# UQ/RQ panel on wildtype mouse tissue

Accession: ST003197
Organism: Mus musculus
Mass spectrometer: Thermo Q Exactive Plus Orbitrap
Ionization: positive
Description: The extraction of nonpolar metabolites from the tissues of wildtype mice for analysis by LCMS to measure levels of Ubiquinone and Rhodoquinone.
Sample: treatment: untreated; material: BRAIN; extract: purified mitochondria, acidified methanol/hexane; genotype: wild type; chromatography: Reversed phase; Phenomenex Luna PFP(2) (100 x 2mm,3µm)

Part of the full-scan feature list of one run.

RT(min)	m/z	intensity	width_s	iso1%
6.73	612.555	7.2e4	5	43
6.76	899.792	7.0e4	9	-
6.76	626.576	4.3e4	23	41
6.76	900.775	4.0e4	13	-
6.78	920.700	3.7e4	20	-
6.80	608.607	4.7e4	7	-
6.80	822.635	4.1e4	11	-
6.83	636.587	6.4e4	7	-
6.84	654.607	7.7e4	39	-
6.84	667.609	4.6e4	18	-
6.84	793.696	3.7e4	30	-
6.85	642.605	4.6e4	24	-
6.88	792.690	6.3e4	32	-
6.90	609.610	3.8e4	24	-
6.92	950.823	5.9e4	6	63
6.93	608.617	5.8e4	17	-
6.94	832.571	4.3e4	6	-
6.96	612.611	1.8e5	119	47
6.96	610.573	1.7e5	23	45
6.96	876.718	6.5e4	6	70
6.96	686.402	5.2e4	17	-
6.96	631.639	4.6e4	6	-
6.99	921.726	7.0e4	10	81
6.99	730.434	3.7e4	15	-
7.00	924.805	1.3e5	8	65
7.00	945.729	7.2e4	8	76
7.00	929.755	7.1e4	9	64
7.02	900.805	1.0e5	9	63
7.02	905.761	5.9e4	8	64
7.03	906.757	3.8e4	7	-
7.04	616.465	4.9e4	267	-
7.05	874.789	1.5e5	8	67
7.05	879.760	1.1e5	7	59
7.06	611.577	6.7e4	4	-
7.06	773.442	6.1e4	24	36
7.07	895.714	1.2e5	9	60
7.07	869.673	5.5e4	8	-
7.07	817.471	3.8e4	8	-
7.08	848.776	6.8e4	9	65
7.08	876.811	3.9e4	7	-
7.09	853.728	7.1e4	10	59
7.09	868.821	5.3e4	13	-
7.10	832.593	5.0e4	4	-
7.11	610.586	1.4e5	9	-
7.11	723.511	4.0e4	145	-
7.13	836.541	3.8e4	4	-
7.24	611.588	6.6e4	14	-
7.24	665.626	5.1e4	32	-
7.25	836.543	4.3e4	4	-
7.25	618.630	3.9e4	46	-
7.25	625.400	3.8e4	15	-
7.26	850.677	3.8e4	26	-
7.32	664.625	9.7e4	34	-
7.32	694.634	8.0e4	39	47
7.33	670.626	7.4e4	41	-
7.33	753.534	3.7e4	33	-
7.38	639.611	1.6e5	34	-
7.38	814.798	5.0e4	9	53
7.39	610.612	8.7e4	6	41
7.39	682.634	8.3e4	37	51
7.39	832.592	5.4e4	50	-
7.39	624.599	4.8e4	44	-
7.39	900.780	3.9e4	7	-
7.39	835.590	3.8e4	4	-
7.40	921.727	3.8e4	17	-
7.41	652.630	6.1e4	23	45
7.41	879.403	3.7e4	18	-
7.44	698.659	7.5e4	23	-
7.44	830.557	3.9e4	162	-
7.53	808.463	1.8e5	50	-
7.55	880.639	9.2e4	24	34
7.55	631.635	8.2e4	41	-
7.58	879.637	1.3e5	24	-
7.61	730.424	4.5e4	44	-
7.62	903.831	4.5e4	11	-
7.63	754.567	5.7e4	70	-
7.63	686.397	5.5e4	57	30
7.63	604.609	4.4e4	46	-
7.63	836.531	4.0e4	16	-
7.64	862.512	4.6e4	76	-
7.64	642.512	4.2e4	155	-
7.65	923.756	5.4e4	12	73
7.66	902.827	5.7e4	10	-
7.67	907.781	4.7e4	9	70
7.67	686.667	4.2e4	23	-
7.69	876.807	8.9e4	11	63
7.70	898.745	4.4e4	11	53
7.70	614.484	4.2e4	108	-
7.71	897.730	8.3e4	12	-
7.71	881.768	7.9e4	9	61
7.72	808.486	1.7e5	5	-
7.72	833.597	4.0e4	7	-
7.76	868.819	5.3e4	13	-
7.77	871.707	6.2e4	6	-
7.77	730.431	3.7e4	7	-
7.78	855.742	6.3e4	10	61
7.78	850.805	6.1e4	8	64
7.88	808.465	1.8e5	10	-
7.92	842.803	5.9e4	13	-
7.93	870.837	5.1e4	16	-
7.98	808.464	1.9e5	4	-
8.00	803.578	4.6e4	2	-
8.00	836.535	4.3e4	10	-
8.01	730.424	4.4e4	17	-
8.02	805.579	4.8e4	72	-
8.02	879.399	4.0e4	49	-
8.06	832.592	5.9e4	8	68
8.06	686.393	4.9e4	4	-
8.06	836.542	4.0e4	2	60
8.07	635.464	3.8e4	112	-
8.11	611.634	4.0e4	43	-
8.13	836.547	4.1e4	2	-
8.13	833.594	4.1e4	8	-
8.14	638.648	3.7e4	24	-
8.14	610.631	8.8e4	79	-
8.14	686.405	5.6e4	1	-
8.14	626.668	3.9e4	12	56
8.15	830.566	4.0e4	36	56
8.17	834.472	4.8e4	1	-
8.17	857.409	4.3e4	145	-
8.18	832.569	5.2e4	1	-
8.18	723.511	3.8e4	102	-
8.20	836.546	3.8e4	1	-
8.20	821.441	3.7e4	2	-
8.21	832.572	5.0e4	1	-
8.22	832.592	6.3e4	4	-
8.23	672.526	5.2e4	282	-
8.24	836.529	4.6e4	8	-
8.27	816.812	4.8e4	11	-
8.28	730.565	5.0e4	60	-
8.28	870.844	4.0e4	14	59
8.28	832.571	5.4e4	1	67
8.28	900.748	4.1e4	57	-
8.30	817.467	4.2e4	67	-
8.30	614.485	4.1e4	45	-
8.30	833.594	3.8e4	2	-
8.30	753.540	3.8e4	5	-
8.32	688.522	5.0e4	277	-
8.32	754.568	5.4e4	18	-
8.33	808.464	1.9e5	1	-
8.33	752.534	8.4e4	23	-
8.34	686.392	4.3e4	1	-
8.35	832.593	5.8e4	4	-
8.35	833.570	4.0e4	3	-
8.35	679.484	3.9e4	72	-
8.38	832.592	5.9e4	5	-
8.38	836.530	4.7e4	3	-
8.39	834.499	5.9e4	46	-
8.41	909.268	3.9e4	12	57
8.43	907.262	7.9e4	13	-
8.43	611.635	3.9e4	19	-
8.43	906.262	8.7e4	14	-
8.43	634.455	8.1e4	292	-
8.44	908.263	6.8e4	14	-
8.46	921.727	4.7e4	4	-
8.46	896.720	4.4e4	1	76
8.46	893.701	4.2e4	8	-
8.46	774.465	3.8e4	4	-
8.46	919.717	3.8e4	4	-
8.47	832.575	5.6e4	2	-
8.49	773.444	6.7e4	7	-
8.49	879.609	4.0e4	9	78
8.49	686.395	5.8e4	4	-
8.49	730.434	4.2e4	2	-
8.49	832.573	6.0e4	1	-
8.49	836.530	4.4e4	3	58
8.50	730.424	5.0e4	9	-
8.50	774.468	4.5e4	2	-
8.50	802.594	1.1e5	170	-
8.51	686.405	4.9e4	4	-
8.51	834.475	6.7e4	6	-
8.51	832.592	5.2e4	3	-
8.52	836.516	3.7e4	1	-
8.53	803.578	5.0e4	2	-
8.53	836.531	4.4e4	3	-
8.54	834.504	6.0e4	2	-
8.55	832.593	5.7e4	2	-
8.56	611.620	3.8e4	6	-
8.57	866.440	5.1e4	188	-
8.57	758.578	3.9e4	21	57
8.58	834.503	5.6e4	2	-
8.59	686.406	5.3e4	1	-
8.61	832.575	5.4e4	1	-
8.61	836.525	4.7e4	14	-
8.61	730.439	4.3e4	1	-
8.61	879.399	3.8e4	18	-
8.61	611.622	3.8e4	2	-
8.61	798.536	4.6e4	45	-
8.61	895.712	3.7e4	2	-
8.62	686.395	4.5e4	7	-
8.62	834.503	6.1e4	2	-
8.62	754.566	5.6e4	43	-
8.62	773.434	5.4e4	2	-
8.63	611.637	3.9e4	1	-
8.65	686.408	4.5e4	2	-
8.66	658.511	3.8e4	43	-
8.69	805.580	5.5e4	52	-
8.69	730.565	4.9e4	22	-
8.69	878.822	3.9e4	13	-
8.70	752.535	8.3e4	22	-
